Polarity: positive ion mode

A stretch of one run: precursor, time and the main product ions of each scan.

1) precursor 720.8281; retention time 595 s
strong (>30%): 720.8188
medium (5-30%): 718.7563 717.4805 713.5101 685.9822 685.4202 662.9443 616.9969 553.0773 542.9160 522.1596 479.2318 460.8003 452.2652 389.1268 331.1863 295.6983 295.1157 286.8684 276.2085 267.1167 225.0760 218.0946 205.0488 193.1031 166.1257 161.0915 87.0510

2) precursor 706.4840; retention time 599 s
strong (>30%): 706.4749
medium (5-30%): 704.5068 703.3105 664.4500 663.4554 607.3876 553.3353 540.8828 536.2870 525.2995 522.1145 509.8619 481.1771 465.7253 439.2103 383.1521 360.2406 334.9223 331.2039 328.0670 322.1520 234.8290 218.9988 217.1161 195.8053 117.0948 115.0729 99.0800

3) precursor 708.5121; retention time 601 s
strong (>30%): 706.8194 706.4803 706.1509 383.1412
medium (5-30%): 708.5120 706.7054 705.9743 664.4636 663.4777 663.4390 608.3914 607.3932 590.0792 553.3353 551.3265 497.0542 460.3029 440.2188 439.2268 431.9453 387.2680 384.1396 311.1442 307.1238 301.1433 251.0481 192.0658 184.9868

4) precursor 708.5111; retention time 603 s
strong (>30%): 706.8167 706.4849 706.1448 664.4516 663.4504 551.3290 495.2626
medium (5-30%): 708.5089 706.7212 705.4752 667.0403 607.3781 576.3295 540.9897 501.8332 496.2982 492.9442 439.2169 409.2707 405.1821 391.8780 383.1356 327.2169 271.1468 268.8148 169.0832 158.9861 147.1192

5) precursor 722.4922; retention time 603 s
strong (>30%): 685.4345
medium (5-30%): 686.4371 664.4581 663.4601 607.3914 551.3307 495.2673
weak (<5%): 608.4056 496.2748

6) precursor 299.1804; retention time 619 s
strong (>30%): 299.1839
medium (5-30%): 283.1809 225.9702
weak (<5%): 258.0027 253.1804 232.0847 230.9586 228.1140 133.0935 131.0574

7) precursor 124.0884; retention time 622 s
strong (>30%): 124.0860
weak (<5%): 110.0815 107.0596

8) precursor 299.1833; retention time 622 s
strong (>30%): 299.1835
medium (5-30%): 297.2256 297.1319 253.1762 253.0554 253.0326 216.0980 175.0345 133.1003 131.0894 129.9877
weak (<5%): 297.1694 283.1741 248.0258 163.0530 139.0903

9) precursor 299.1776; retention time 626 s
strong (>30%): 297.2357 284.1876 253.1572 229.0781 191.0267 184.8880 182.9930 170.9619 165.1317 129.9877 90.9755

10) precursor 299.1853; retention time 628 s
strong (>30%): 299.1841
weak (<5%): 297.2588 297.1670 271.1125 257.1389 251.0342 184.9774 184.8929 178.0861 161.0187 129.9761 115.9654 90.9687

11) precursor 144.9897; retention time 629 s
strong (>30%): 121.9655
medium (5-30%): 131.9618

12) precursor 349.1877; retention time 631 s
strong (>30%): 349.1829
medium (5-30%): 347.1848 347.1455 129.9894 80.9474
weak (<5%): 317.1227 307.1664
